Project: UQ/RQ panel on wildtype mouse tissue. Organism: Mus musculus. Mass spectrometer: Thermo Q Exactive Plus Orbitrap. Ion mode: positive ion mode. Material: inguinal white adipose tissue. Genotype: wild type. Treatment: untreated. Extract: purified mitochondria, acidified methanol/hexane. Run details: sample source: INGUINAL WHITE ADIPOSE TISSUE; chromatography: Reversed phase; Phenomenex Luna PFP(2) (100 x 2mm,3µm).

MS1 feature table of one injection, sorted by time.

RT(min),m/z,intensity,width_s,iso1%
4.19,723.049,5.0e4,12,-
4.19,781.086,4.8e4,11,68
4.19,799.608,4.3e4,6,-
4.19,635.989,4.3e4,9,-
4.19,852.124,3.3e4,4,-
4.19,730.427,3.2e4,10,51
4.19,800.597,3.0e4,6,-
4.19,737.049,2.9e4,7,-
4.19,613.512,2.8e4,23,-
4.19,876.666,2.6e4,10,-
4.19,679.007,2.1e4,11,-
4.19,713.440,1.7e4,7,-
4.19,605.476,1.6e4,7,-
4.20,773.448,6.6e4,11,32
4.20,974.658,6.1e4,4,-
4.20,817.447,4.5e4,9,-
4.20,728.594,4.4e4,4,-
4.20,714.546,4.1e4,7,-
4.20,697.515,4.0e4,8,-
4.20,704.525,3.6e4,5,-
4.20,705.517,3.5e4,7,-
4.20,816.650,3.2e4,9,-
4.20,920.714,3.2e4,10,-
4.20,671.492,3.2e4,5,-
4.20,666.572,3.0e4,6,-
4.20,956.727,2.5e4,6,-
4.20,634.981,2.3e4,6,-
4.20,862.636,2.0e4,17,-
4.20,669.318,1.9e4,5,-
4.20,611.516,1.7e4,7,-
4.20,821.625,1.5e4,6,-
4.20,711.588,1.5e4,7,-
4.20,947.674,1.4e4,4,-
4.20,782.083,1.4e4,5,-
4.21,684.569,5.0e4,14,-
4.21,638.549,3.9e4,9,-
4.21,743.566,3.4e4,10,-
4.21,705.504,2.8e4,5,-
4.21,655.499,2.3e4,7,-
4.21,734.562,2.3e4,6,-
4.21,898.754,1.9e4,3,-
4.22,753.610,6.4e4,2,55
4.22,838.628,6.1e4,6,58
4.22,635.505,5.6e4,2,-
4.22,756.581,3.4e4,4,-
4.22,726.562,2.9e4,10,-
4.22,801.607,2.9e4,9,-
4.22,874.636,2.6e4,17,-
4.22,939.510,2.5e4,5,-
4.22,892.697,2.1e4,6,-
4.22,664.004,1.9e4,9,-
4.22,682.585,1.8e4,4,-
4.22,649.987,1.8e4,7,-
4.22,954.725,1.7e4,6,-
4.22,970.695,1.5e4,6,-
4.22,849.612,1.5e4,7,-
4.22,643.373,1.5e4,6,-
4.23,732.559,5.9e4,17,-
4.23,730.556,5.7e4,3,-
4.23,867.670,5.1e4,2,-
4.23,692.527,5.1e4,9,-
4.23,880.636,4.9e4,11,72
4.23,816.634,4.6e4,14,-
4.23,852.626,4.2e4,7,-
4.23,639.353,3.7e4,4,-
4.23,956.741,3.6e4,11,-
4.23,860.660,3.5e4,12,-
4.23,773.593,3.5e4,20,-
4.23,784.583,3.4e4,17,-
4.23,622.529,3.3e4,4,-
4.23,904.694,3.2e4,6,-
4.23,881.294,2.9e4,7,-
4.23,814.654,2.8e4,7,-
4.23,912.732,2.7e4,5,-
4.23,726.576,2.7e4,5,-
4.23,710.576,2.7e4,8,-
4.23,952.717,2.6e4,9,-
4.23,861.647,2.5e4,6,-
4.23,835.586,2.4e4,7,-
4.23,881.133,2.4e4,8,148
4.23,853.602,2.3e4,10,-
4.23,779.598,2.3e4,5,-
4.23,866.684,2.3e4,3,-
4.23,722.042,2.2e4,9,-
4.23,818.474,2.0e4,7,-
4.23,641.471,1.9e4,10,-
4.23,693.022,1.9e4,14,-
4.23,616.588,1.9e4,7,-
4.23,954.708,1.8e4,8,-
4.23,824.110,1.6e4,10,-
4.23,699.412,1.6e4,4,-
4.23,861.493,1.6e4,12,-
4.23,714.023,1.3e4,7,-
4.24,809.620,5.2e4,4,-
4.24,773.431,5.2e4,6,48
4.24,776.581,5.0e4,3,-
4.24,772.619,4.7e4,18,-
4.24,640.544,4.6e4,7,39
4.24,742.571,4.2e4,11,-
4.24,879.284,3.7e4,10,-
4.24,988.683,3.2e4,4,-
4.24,741.555,2.7e4,9,-
4.24,854.594,2.7e4,5,-
4.24,781.619,2.7e4,4,-
4.24,683.514,2.5e4,8,-
4.24,843.604,2.2e4,6,-
4.24,924.630,1.8e4,4,-
4.24,910.171,1.8e4,9,-
4.24,882.285,1.4e4,8,-
4.25,909.688,5.2e4,6,-
4.25,851.623,5.0e4,10,58
4.25,827.679,3.2e4,4,-
4.25,699.516,2.8e4,9,-
4.25,713.547,2.7e4,7,-
4.25,643.358,2.3e4,7,-
4.25,873.619,2.1e4,6,-
4.25,821.609,2.0e4,11,-
4.25,699.399,2.0e4,12,-
4.25,976.691,1.9e4,9,-
4.25,850.629,1.8e4,6,-
4.25,933.692,1.6e4,4,-
4.25,695.579,1.5e4,4,-
4.26,823.105,5.1e4,10,-
4.26,625.394,4.7e4,14,-
4.26,655.376,3.2e4,9,-
4.26,813.632,2.3e4,5,-
4.26,622.432,1.6e4,7,-
4.26,944.700,1.5e4,3,-
4.27,838.644,4.5e4,6,-
4.27,669.420,3.2e4,9,-
4.27,703.560,3.2e4,4,-
4.27,880.285,1.6e4,9,-
4.28,721.569,2.8e4,4,-
4.29,620.519,4.9e4,4,-
4.29,605.406,2.8e4,12,-
4.29,621.542,2.2e4,17,-
4.30,601.478,6.5e4,13,-
4.30,643.527,6.2e4,23,-
4.30,686.541,5.7e4,11,-
4.30,652.559,5.6e4,4,-
4.30,728.583,5.4e4,7,-
4.30,824.649,5.4e4,7,-
4.30,610.527,4.6e4,6,-
4.30,867.693,4.5e4,12,-
4.30,717.560,4.5e4,17,-
4.30,771.601,3.8e4,7,-
4.30,743.587,3.8e4,4,-
4.30,630.491,3.8e4,5,-
4.30,752.645,3.7e4,3,-
4.30,738.635,3.5e4,7,-
4.30,724.613,3.5e4,6,-
4.30,813.624,3.5e4,6,-
4.30,797.649,3.3e4,4,-
4.30,745.595,3.3e4,10,-
4.30,791.555,2.9e4,14,-
4.30,938.738,2.8e4,8,-
4.30,812.652,2.7e4,6,-
4.30,943.718,2.7e4,15,-
4.30,637.357,2.6e4,6,62
4.30,803.603,2.5e4,9,-
4.30,902.666,2.4e4,7,-
4.30,873.632,2.4e4,6,-
4.30,914.711,2.3e4,10,-
4.30,856.673,2.3e4,13,-
4.30,889.672,2.3e4,8,-
4.30,953.724,2.2e4,7,-
4.30,660.537,2.1e4,3,-
4.30,996.720,1.8e4,7,82
4.30,983.569,1.8e4,3,-
4.30,655.572,1.3e4,5,-
4.31,694.603,6.5e4,10,-
4.31,689.530,5.9e4,4,-
4.31,659.526,5.7e4,6,-
4.31,868.685,5.5e4,11,-
4.31,617.479,5.0e4,4,-
4.31,746.572,4.6e4,23,-
4.31,757.592,4.2e4,10,-
4.31,680.585,3.9e4,4,35
4.31,622.550,3.9e4,4,59
4.31,710.596,3.8e4,4,-
4.31,829.625,3.7e4,8,-
4.31,739.502,3.6e4,5,-
4.31,911.707,3.5e4,10,-
4.31,785.584,3.5e4,13,-
4.31,782.650,3.3e4,4,-
4.31,874.646,3.3e4,7,-
4.31,845.628,2.9e4,9,-
4.31,841.676,2.9e4,9,-
4.31,989.705,2.7e4,4,-
4.31,820.614,2.6e4,5,-
4.31,651.554,2.6e4,4,-
4.31,639.565,2.5e4,10,-
4.31,804.607,2.5e4,13,-
4.31,637.555,2.4e4,6,-
4.31,903.632,2.3e4,6,-
4.31,655.488,2.3e4,6,-
4.31,879.605,2.0e4,12,-
4.31,742.063,1.9e4,8,-
4.31,930.687,1.9e4,9,-
4.31,929.665,1.9e4,9,-
4.31,890.640,1.9e4,5,-
4.31,976.732,1.8e4,6,-
4.31,874.786,1.7e4,12,-
4.31,948.704,1.5e4,9,-
4.32,639.458,6.1e4,3,-
4.32,934.613,5.3e4,7,71
4.32,704.523,5.2e4,4,-
4.32,650.559,4.1e4,9,-
4.32,830.636,3.7e4,9,-
4.32,832.628,3.6e4,10,-
4.32,908.697,3.4e4,8,-
4.32,754.632,2.8e4,4,-
4.32,939.722,2.6e4,7,-
4.32,900.645,2.2e4,10,-
4.32,834.587,2.1e4,7,-
4.32,819.607,2.0e4,18,-
4.32,972.727,1.9e4,13,-
4.32,722.034,1.8e4,9,-
4.32,978.746,1.5e4,6,-
4.32,781.076,1.4e4,5,-
4.33,773.447,6.2e4,10,-
4.33,700.561,4.3e4,9,-
4.33,663.013,4.3e4,12,-
4.33,910.689,3.9e4,4,-
4.33,774.584,3.9e4,7,76
4.33,940.734,3.7e4,6,-
4.33,920.725,3.6e4,4,-
4.33,854.690,3.5e4,4,-
4.33,885.705,3.4e4,8,-
4.33,870.715,3.3e4,11,-
4.33,844.634,3.1e4,6,-
4.33,891.696,3.0e4,13,-
4.33,925.740,2.8e4,3,-
4.33,936.715,2.6e4,9,-
4.33,946.709,2.4e4,7,-
4.33,916.674,2.1e4,11,-
4.33,957.721,1.9e4,6,-
4.33,988.698,1.7e4,6,-
4.33,665.000,1.5e4,6,-
4.33,890.653,1.4e4,10,-
4.33,985.733,1.4e4,7,-
4.34,642.213,6.5e4,2,45
4.34,621.433,5.5e4,8,-
4.34,611.353,5.1e4,6,-
4.34,912.714,4.4e4,11,70
4.34,796.535,2.8e4,9,-
4.34,915.692,2.7e4,8,-
4.34,888.651,2.6e4,10,-
4.34,762.565,2.5e4,7,-
4.34,841.661,2.4e4,7,-
4.34,630.620,2.3e4,8,-
4.34,955.726,2.2e4,12,-
4.34,809.101,1.9e4,6,-
4.34,872.635,1.9e4,4,-
4.34,875.642,1.9e4,11,-
4.34,793.554,1.8e4,4,-
4.34,810.553,1.8e4,6,-
4.34,723.033,1.7e4,8,-
4.36,896.717,5.9e4,12,-
4.36,614.624,5.6e4,22,-
4.36,686.393,5.5e4,10,-
4.36,627.409,5.4e4,4,-
4.36,810.686,4.5e4,9,-
4.36,817.472,4.4e4,4,-
4.36,922.723,4.3e4,4,-
4.36,892.685,4.0e4,9,-
4.36,815.655,3.2e4,6,-
4.36,848.642,2.7e4,10,-
4.36,937.732,2.7e4,9,-
4.36,718.549,2.7e4,7,-
4.36,971.750,2.7e4,7,-
4.36,627.508,2.6e4,3,-
4.36,751.527,2.4e4,3,-
4.36,751.062,1.7e4,14,-
4.36,710.613,1.6e4,3,-
4.37,628.510,6.2e4,7,56
4.37,606.532,3.5e4,6,-
4.37,692.554,2.9e4,4,-
4.37,651.545,1.6e4,4,-
4.37,960.719,1.5e4,10,-
4.37,780.082,1.5e4,15,-
4.38,602.443,5.3e4,7,-
4.38,733.417,4.1e4,8,35
4.38,852.690,3.9e4,6,-
4.38,904.640,3.8e4,4,-
4.38,646.499,3.1e4,12,-
4.38,765.077,2.0e4,4,-
4.38,975.738,1.8e4,8,-
4.39,766.656,5.0e4,4,-
4.39,868.707,4.6e4,9,-
4.39,869.709,4.1e4,17,-
4.39,770.617,3.2e4,8,-
4.39,675.508,2.8e4,8,-
4.39,774.433,2.3e4,9,-
4.39,776.567,2.3e4,3,-
4.39,609.418,2.3e4,5,-
4.39,966.744,2.2e4,6,-
4.39,765.499,2.2e4,6,-
4.39,669.523,2.2e4,12,-
4.39,743.069,2.1e4,6,-
4.39,992.746,1.8e4,4,-
4.39,993.735,1.5e4,3,-
4.39,665.584,1.4e4,7,-
4.40,732.557,4.5e4,3,-
4.40,636.564,4.1e4,4,-
4.40,610.536,3.0e4,3,-
4.40,622.554,3.0e4,3,-
4.40,734.547,2.5e4,9,-
4.40,623.552,2.0e4,4,-
4.40,990.741,1.4e4,4,-
4.41,824.676,4.9e4,7,-
4.41,792.676,4.0e4,4,-
4.41,926.761,3.8e4,4,-
4.41,801.607,2.9e4,5,-
4.41,866.152,2.3e4,7,-
4.41,626.513,2.1e4,4,-
4.42,699.422,5.9e4,2,-
4.42,722.620,5.6e4,6,-
4.42,815.625,4.1e4,5,-
4.42,632.396,3.7e4,4,-
4.42,817.455,3.4e4,13,-
4.42,641.470,3.0e4,2,-
4.42,844.645,2.9e4,6,-
4.42,841.686,2.7e4,4,-
4.42,907.669,2.6e4,6,-
4.42,809.682,2.4e4,6,-
4.42,683.432,2.1e4,5,-
4.42,631.311,2.1e4,5,-
4.42,973.731,2.0e4,17,-
4.42,859.671,2.0e4,4,-
4.42,955.746,1.8e4,6,-
4.42,709.624,1.3e4,4,-
4.43,922.706,6.5e4,3,-
4.43,894.176,4.7e4,7,38
4.43,827.621,3.7e4,4,-
4.43,782.680,3.4e4,4,-
4.43,652.566,3.4e4,9,-
4.43,850.705,3.2e4,8,-
4.43,923.194,2.7e4,6,-
4.43,746.588,2.5e4,4,-
4.43,811.653,2.4e4,4,-
4.43,853.695,2.4e4,8,-
4.43,931.681,2.2e4,15,-
4.43,682.596,2.0e4,6,-
4.43,683.531,2.0e4,4,-
4.43,946.728,2.0e4,8,-
4.43,669.514,1.8e4,4,-
4.43,958.729,1.7e4,6,-
4.44,882.732,6.5e4,4,-
4.44,788.596,4.4e4,6,79
4.44,909.706,4.3e4,4,-
4.44,736.627,3.7e4,5,63
4.44,702.416,3.6e4,9,-
4.44,801.623,3.4e4,6,-
4.44,953.751,2.7e4,6,-
4.44,797.658,2.7e4,9,-
4.44,968.761,2.3e4,6,-
4.44,916.692,2.2e4,8,-
4.44,944.714,2.1e4,9,-
4.44,699.045,2.0e4,5,-
4.44,711.560,2.0e4,6,-
4.44,904.685,1.8e4,3,-
4.44,972.745,1.6e4,5,-
4.44,712.051,1.4e4,6,-
4.45,780.518,6.4e4,2,61
4.45,715.407,5.8e4,2,-
4.45,908.749,5.2e4,6,-
4.45,920.716,5.0e4,4,-
4.45,911.716,4.6e4,8,-
4.45,885.689,4.4e4,9,-
4.45,810.544,4.0e4,4,-
4.45,613.611,3.9e4,21,-
4.45,751.525,3.9e4,2,-
4.45,910.722,3.5e4,6,-
4.45,940.759,3.4e4,5,-
4.45,676.524,3.4e4,5,72
4.45,606.551,3.2e4,4,-
4.45,840.689,2.7e4,9,-
4.45,964.733,2.7e4,6,-
4.45,932.709,2.2e4,4,-
4.45,633.539,2.1e4,4,-
4.45,980.760,2.0e4,4,-
4.45,947.705,1.6e4,5,-
4.45,632.637,1.6e4,4,-
4.45,981.723,1.4e4,4,-
4.46,753.497,4.7e4,4,-
4.46,960.757,4.2e4,2,-
4.46,965.715,4.1e4,5,-
4.46,600.460,3.8e4,4,-
4.46,940.747,3.4e4,7,-
4.46,654.531,3.4e4,4,-
4.46,951.707,2.6e4,7,64
4.46,667.531,1.9e4,5,-
4.46,655.017,1.9e4,6,-
4.47,669.413,4.3e4,4,-
4.47,784.622,2.9e4,7,-
4.47,939.720,2.9e4,6,-
4.47,643.371,2.2e4,4,-
4.47,765.513,1.7e4,4,-
4.49,864.713,6.4e4,3,-
